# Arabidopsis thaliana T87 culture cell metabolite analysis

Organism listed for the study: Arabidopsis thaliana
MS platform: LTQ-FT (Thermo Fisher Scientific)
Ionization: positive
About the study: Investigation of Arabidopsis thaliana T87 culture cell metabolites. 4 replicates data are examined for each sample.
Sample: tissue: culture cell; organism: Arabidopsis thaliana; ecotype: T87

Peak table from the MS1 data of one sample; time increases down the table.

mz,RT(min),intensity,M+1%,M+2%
869.124,32.83,2.3e4,-,-
835.852,32.86,4.1e4,-,-
987.457,32.86,3.0e4,-,-
905.629,32.88,3.0e4,-,-
252.217,32.88,2.1e4,-,-
988.456,32.89,4.4e4,-,-
1034.527,32.91,4.6e4,-,-
1086.406,32.92,4.4e4,-,-
1086.556,32.97,4.7e4,-,-
1143.534,32.97,4.2e4,-,-
1086.355,32.98,3.7e4,-,-
987.640,33.00,4.9e4,-,-
944.917,33.00,4.5e4,-,-
1034.767,33.01,3.4e4,-,-
294.261,33.01,2.5e4,-,-
869.244,33.06,3.0e4,-,-
1086.456,33.07,2.7e4,-,-
906.211,33.09,4.3e4,-,-
1143.368,33.10,5.1e4,-,-
944.918,33.14,2.5e4,-,-
1034.480,33.15,4.6e4,-,-
1034.907,33.18,4.5e4,-,-
987.597,33.20,3.4e4,-,-
944.523,33.21,2.9e4,-,-
1086.507,33.23,5.4e4,-,-
945.008,33.23,2.9e4,-,-
987.732,33.24,4.2e4,-,-
944.654,33.24,3.5e4,-,-
1086.052,33.26,4.0e4,-,-
945.482,33.26,2.7e4,-,-
1034.528,33.27,4.5e4,-,-
944.786,33.27,4.4e4,-,-
987.551,33.29,5.3e4,-,-
944.564,33.29,3.0e4,-,-
1034.811,33.32,4.5e4,-,-
987.867,33.32,3.3e4,-,-
805.080,33.32,2.5e4,-,-
1034.764,33.33,4.3e4,-,-
987.640,33.33,3.5e4,-,-
987.824,33.35,4.2e4,-,-
1034.717,33.38,2.9e4,-,-
987.592,33.43,2.6e4,-,-
1035.332,33.43,2.3e4,-,-
1034.573,33.44,5.0e4,-,-
905.543,33.44,5.0e4,-,-
989.824,33.44,4.1e4,-,-
1143.582,33.47,4.6e4,-,-
944.610,33.47,2.6e4,-,-
1086.250,33.50,5.2e4,-,-
1143.423,33.50,3.1e4,-,-
987.777,33.50,2.6e4,-,-
1087.353,33.52,2.4e4,-,-
1034.716,33.55,3.6e4,-,-
944.872,33.55,2.5e4,-,-
1034.526,33.56,3.4e4,-,-
988.412,33.56,2.8e4,-,-
271.188,33.56,1.5e4,-,-
1143.321,33.58,2.2e4,-,-
252.217,33.58,1.7e4,-,-
988.184,33.60,2.5e4,-,-
944.918,33.63,5.1e4,-,-
944.570,33.63,2.8e4,-,-
869.284,33.64,2.7e4,-,-
1034.669,33.66,3.7e4,-,-
1143.371,33.66,3.4e4,-,-
988.680,33.66,1.6e4,-,-
1143.637,33.67,3.5e4,-,-
944.786,33.67,2.3e4,-,-
1035.435,33.69,5.3e4,-,-
1086.506,33.69,2.8e4,-,-
1143.479,33.70,3.6e4,-,-
945.003,33.70,2.8e4,-,-
1034.479,33.72,4.8e4,-,-
1143.213,33.72,3.8e4,-,-
1086.603,33.73,3.3e4,-,-
1087.351,33.73,3.0e4,-,-
1143.161,33.73,2.8e4,-,-
905.463,33.75,5.0e4,-,-
1086.147,33.75,1.9e4,-,-
252.217,33.78,2.0e4,-,-
1087.003,33.78,1.5e4,-,-
987.867,33.79,1.9e4,-,-
1086.452,33.79,1.8e4,-,-
1086.102,33.83,3.2e4,-,-
1143.425,33.84,1.9e4,-,-
987.640,33.86,5.4e4,-,-
944.742,33.87,4.3e4,-,-
1034.766,33.87,4.0e4,-,-
1034.818,33.90,2.3e4,-,-
1086.402,33.93,2.5e4,-,-
905.378,33.95,3.0e4,-,-
944.607,33.96,5.1e4,-,-
295.267,33.99,1.7e4,-,-
1143.373,34.01,1.9e4,-,-
945.434,34.03,2.2e4,-,-
945.220,34.03,2.0e4,-,-
944.654,34.04,4.6e4,-,-
1035.335,34.04,2.7e4,-,-
1034.431,34.06,2.0e4,-,-
944.784,34.07,3.6e4,-,-
869.362,34.07,2.2e4,-,-
1086.353,34.09,3.4e4,-,-
987.546,34.10,2.5e4,-,-
869.883,34.12,2.7e4,-,-
1034.574,34.13,2.4e4,-,-
987.596,34.16,3.7e4,-,-
905.547,34.16,2.7e4,-,-
1034.381,34.16,1.8e4,-,-
987.732,34.18,3.2e4,-,-
905.462,34.18,2.5e4,-,-
1086.202,34.20,3.9e4,-,-
1143.530,34.20,2.3e4,-,-
1143.425,34.20,2.2e4,-,-
1143.741,34.20,2.0e4,-,-
944.960,34.20,1.7e4,-,-
869.124,34.21,2.0e4,-,-
295.267,34.21,1.6e4,-,-
1034.620,34.23,4.6e4,-,-
1086.506,34.23,3.0e4,-,-
1144.634,34.23,2.1e4,-,-
987.915,34.24,1.5e4,-,-
944.785,34.26,1.6e4,-,-
1034.389,34.27,2.1e4,-,-
944.873,34.29,2.6e4,-,-
1143.322,34.30,4.6e4,-,-
944.742,34.32,3.9e4,-,-
905.669,34.32,3.7e4,-,-
989.771,34.32,3.4e4,-,-
987.460,34.32,1.5e4,-,-
905.380,34.37,4.2e4,-,-
987.640,34.40,3.4e4,-,-
1086.301,34.40,3.0e4,-,-
1086.354,34.40,2.4e4,-,-
1086.105,34.40,2.3e4,150,-
945.264,34.41,1.6e4,-,-
1034.622,34.43,1.9e4,-,-
905.421,34.43,1.7e4,-,-
266.232,34.43,1.5e4,-,-
1035.477,34.47,2.2e4,-,-
905.253,34.49,2.0e4,-,-
295.267,34.49,1.3e4,-,-
944.874,34.52,5.1e4,-,-
989.913,34.52,4.3e4,-,-
987.730,34.52,3.3e4,-,-
1143.636,34.52,2.5e4,-,-
1143.315,34.54,2.2e4,-,-
1034.956,34.54,1.3e4,-,-
1086.506,34.58,2.2e4,-,-
944.609,34.60,2.9e4,-,-
249.206,34.61,2.6e4,-,-
905.504,34.61,2.5e4,-,-
987.456,34.61,2.4e4,-,-
987.686,34.61,2.1e4,-,-
1034.764,34.63,3.7e4,-,-
1206.998,34.63,1.5e4,-,-
1034.575,34.64,3.2e4,-,-
987.505,34.64,1.7e4,-,-
1143.266,34.64,1.4e4,-,-
989.821,34.66,1.5e4,-,-
1143.424,34.68,2.3e4,-,-
905.381,34.69,4.0e4,-,-
1090.707,34.69,2.1e4,-,-
1086.656,34.69,2.1e4,114,-
907.500,34.71,1.5e4,-,-
1086.401,34.72,1.8e4,-,-
944.915,34.75,1.5e4,-,-
1086.251,34.77,3.0e4,-,-
295.267,34.77,1.4e4,-,-
1034.581,34.77,1.4e4,-,-
987.366,34.77,1.2e4,-,-
905.211,34.78,3.3e4,-,-
1143.371,34.78,2.6e4,-,-
1087.002,34.78,2.0e4,-,-
869.161,34.78,1.6e4,-,-
1034.671,34.82,2.2e4,-,-
1034.763,34.82,2.1e4,-,-
987.639,34.83,2.0e4,-,-
987.961,34.85,1.8e4,-,-
987.595,34.86,2.0e4,-,-
987.731,34.86,1.8e4,-,-
944.611,34.89,2.7e4,-,-
1086.556,34.89,1.2e4,-,-
944.875,34.92,2.1e4,-,-
1034.573,34.92,1.9e4,-,-
1143.475,34.92,1.6e4,-,-
1143.634,34.92,1.2e4,-,-
1143.265,34.92,1.1e4,-,-
252.218,34.92,8.7e3,-,-
944.745,34.94,3.0e4,-,-
1034.813,34.94,2.1e4,-,-
1086.154,34.94,1.3e4,-,-
906.213,34.95,2.4e4,-,-
1086.354,34.97,1.3e4,-,-
249.206,34.99,2.9e4,-,-
1034.719,35.00,2.5e4,-,-
987.457,35.02,1.4e4,-,-
1086.299,35.03,1.9e4,-,-
987.777,35.05,2.2e4,-,-
945.439,35.05,1.5e4,-,-
945.525,35.06,1.2e4,-,-
1086.254,35.08,1.8e4,-,-
252.217,35.08,1.7e4,-,-
295.267,35.08,1.3e4,-,-
987.686,35.13,3.2e4,-,-
1035.240,35.13,1.5e4,-,-
294.266,35.14,6.8e3,-,-
1035.144,35.17,1.9e4,-,-
1035.289,35.17,1.6e4,-,-
869.242,35.19,1.6e4,-,-
1143.428,35.19,9.0e3,-,-
987.640,35.21,2.7e4,-,-
1143.267,35.21,2.0e4,-,-
1034.619,35.21,1.9e4,-,-
266.232,35.21,1.4e4,-,-
1035.432,35.21,1.1e4,-,-
1037.812,35.22,2.5e4,-,-
1034.766,35.27,1.9e4,-,-
1035.527,35.27,1.4e4,-,-
905.548,35.28,2.7e4,-,-
1034.669,35.28,1.8e4,-,-
987.505,35.28,1.3e4,-,-
989.731,35.30,1.3e4,-,-
1086.505,35.30,1.0e4,-,-
945.436,35.33,1.6e4,-,-
875.328,35.33,8.1e3,-,-
1034.528,35.35,2.5e4,-,-
271.189,35.35,1.0e4,-,-
695.250,35.36,9.5e3,-,-
987.409,35.38,1.7e4,-,-
1086.849,35.41,9.8e3,-,-
905.499,35.42,2.9e4,-,-
944.787,35.42,2.1e4,-,-
1143.738,35.44,2.2e4,-,-
250.209,35.44,6.8e3,-,-
1086.151,35.45,1.1e4,-,-
877.345,35.47,8.6e3,-,-
252.217,35.49,2.0e4,-,-
1206.998,35.50,1.8e4,-,-
1034.862,35.50,1.1e4,-,-
249.206,35.53,2.8e4,-,-
987.548,35.53,1.7e4,-,-
1143.320,35.55,9.6e3,-,-
1143.265,35.56,1.3e4,-,-
295.264,35.56,5.4e3,-,-
252.217,35.58,1.7e4,-,-
1035.381,35.58,1.1e4,-,-
1086.400,35.58,9.4e3,-,-
987.687,35.60,2.4e4,-,-
271.188,35.60,1.1e4,-,-
869.200,35.64,2.9e4,-,-
1086.103,35.66,9.9e3,-,-
271.187,35.67,1.3e4,-,-
987.781,35.69,1.6e4,-,-
1034.716,35.69,1.3e4,-,-
944.741,35.70,1.1e4,-,-
1034.576,35.72,3.1e4,-,-
535.197,35.74,1.0e4,-,-
1206.725,35.74,9.9e3,-,-
1086.153,35.75,1.8e4,-,-
1034.526,35.75,1.2e4,-,-
987.595,35.77,1.7e4,-,-
391.285,35.77,6.6e3,-,-
987.638,35.80,2.7e4,-,-
1034.861,35.80,1.4e4,-,-
295.267,35.80,1.2e4,-,-
271.188,35.85,1.6e4,-,-
1087.253,35.85,1.2e4,-,-
1034.623,35.88,2.0e4,-,-
1036.858,35.88,1.3e4,-,-
1087.154,35.89,2.0e4,-,-
1088.604,35.91,1.5e4,-,-
987.547,35.93,9.9e3,-,-
1086.505,35.94,1.4e4,-,-
1086.355,35.96,2.2e4,-,-
869.885,35.97,2.3e4,-,-
266.232,35.97,1.2e4,-,-
271.188,35.99,1.6e4,-,-
1090.003,35.99,9.8e3,-,-
252.217,36.00,1.7e4,-,-
1143.476,36.02,1.2e4,-,-
1086.199,36.02,8.6e3,-,-
987.594,36.04,1.7e4,-,-
944.786,36.04,1.2e4,-,-
593.277,36.04,4.9e3,-,-
1035.622,36.05,1.0e4,-,-
1086.400,36.07,2.1e4,-,-
1034.717,36.11,2.4e4,-,-
295.267,36.13,1.4e4,-,-
921.298,36.13,6.8e3,-,-
989.638,36.15,1.8e4,-,-
294.266,36.19,8.4e3,-,-
1143.426,36.21,1.1e4,-,-
266.232,36.24,1.2e4,-,-
944.697,36.26,1.2e4,-,-
1087.052,36.26,9.1e3,-,-
1034.478,36.27,1.2e4,-,-
987.731,36.27,1.1e4,-,-
271.188,36.29,1.6e4,-,-
1034.621,36.30,2.5e4,-,-
250.209,36.30,6.8e3,-,-
988.097,36.32,2.0e4,-,-
223.453,36.34,5.6e3,-,-
252.217,36.35,1.7e4,-,-
294.271,36.37,3.0e3,-,-
266.232,36.38,1.3e4,-,-
207.159,36.41,4.2e3,-,-
944.871,36.45,9.8e3,-,-
249.207,36.48,1.4e4,-,-
1143.480,36.48,8.7e3,-,-
987.457,36.53,1.4e4,-,-
295.267,36.53,1.2e4,-,-
593.277,36.53,5.1e3,-,-
989.772,36.56,7.8e3,-,-
207.159,36.56,4.2e3,-,-
271.188,36.57,1.5e4,-,-
295.267,36.59,1.3e4,-,-
448.254,36.59,4.8e3,-,-
294.265,36.64,4.0e4,-,-
250.209,36.70,7.4e3,-,-
271.188,36.72,1.5e4,-,-
671.339,36.73,3.7e3,-,-
252.217,36.75,1.6e4,-,-
1086.301,36.75,1.2e4,-,-
631.333,36.76,1.4e4,42,-
333.185,36.76,7.0e3,-,-
295.267,36.78,1.4e4,-,-
666.383,36.78,4.6e3,-,-
671.307,36.79,6.5e3,-,-
324.672,36.79,5.5e3,-,-
335.663,36.79,4.7e3,-,-
447.257,36.79,3.5e3,-,-
249.206,36.81,2.9e4,-,-
1347.916,36.81,1.5e4,-,-
448.255,36.83,8.4e3,-,-
223.449,36.84,5.4e3,-,-
266.232,36.86,1.2e4,-,-
207.160,36.89,3.0e3,-,-
271.188,36.92,1.3e4,-,-
207.159,36.92,5.5e3,-,-
464.278,36.94,2.0e4,26,-
1034.671,36.94,1.1e4,-,-
249.208,36.94,3.6e3,-,-
391.285,36.95,8.8e3,-,-
492.309,36.95,7.2e3,-,-
447.243,36.95,5.2e3,-,-
1086.354,36.97,1.6e4,-,-
335.197,36.97,4.9e3,-,-
380.255,36.98,2.6e4,39,-
266.232,36.98,1.5e4,-,-
380.249,36.98,6.4e3,-,-
667.374,36.98,5.5e3,-,-
447.251,37.06,3.1e4,-,-
685.482,37.06,3.4e3,-,-
252.217,37.08,1.5e4,-,-
469.233,37.10,1.2e4,-,-
294.268,37.10,6.8e3,-,-
687.497,37.16,5.6e3,-,-
294.265,37.19,4.9e4,-,-
249.206,37.21,2.8e4,-,-
447.243,37.21,5.2e3,-,-
271.188,37.22,1.4e4,-,-
447.227,37.22,2.1e3,-,-
1034.572,37.25,1.5e4,-,-
266.233,37.25,9.1e3,-,-
250.209,37.25,4.7e3,-,-
224.185,37.29,3.5e3,-,-
295.267,37.30,1.4e4,-,-
294.267,37.30,7.1e3,-,-
873.311,37.30,4.3e3,-,-
266.232,37.32,1.7e4,-,-
207.159,37.33,5.1e3,-,-
448.256,37.33,3.0e3,-,-
492.309,37.35,3.4e3,-,-
905.303,37.37,5.8e3,-,-
1143.688,37.38,5.0e3,-,-
333.186,37.48,4.6e3,-,-
223.450,37.48,4.5e3,-,-
671.326,37.49,3.3e4,33,-
1086.149,37.49,1.6e4,-,-
694.402,37.49,6.5e3,-,-
487.291,37.49,5.4e3,-,-
666.371,37.51,5.0e4,41,-
649.344,37.51,3.2e4,36,-
250.209,37.51,5.2e3,-,-
873.312,37.57,8.2e3,-,-
874.315,37.64,5.8e3,-,-
893.339,37.65,4.0e3,-,-
249.206,37.67,2.8e4,-,-
905.303,37.69,1.7e4,66,20
944.612,37.69,1.1e4,-,-
391.285,37.72,6.1e3,-,-
671.326,37.75,6.3e3,-,-
272.191,37.78,3.4e3,-,-
252.217,37.80,1.6e4,-,-
223.452,37.80,5.1e3,-,-
295.265,37.85,5.3e3,-,-
803.272,37.85,4.4e3,-,-
447.251,37.86,3.1e3,-,-
854.163,37.91,5.1e3,-,-
250.209,37.91,4.2e3,-,-
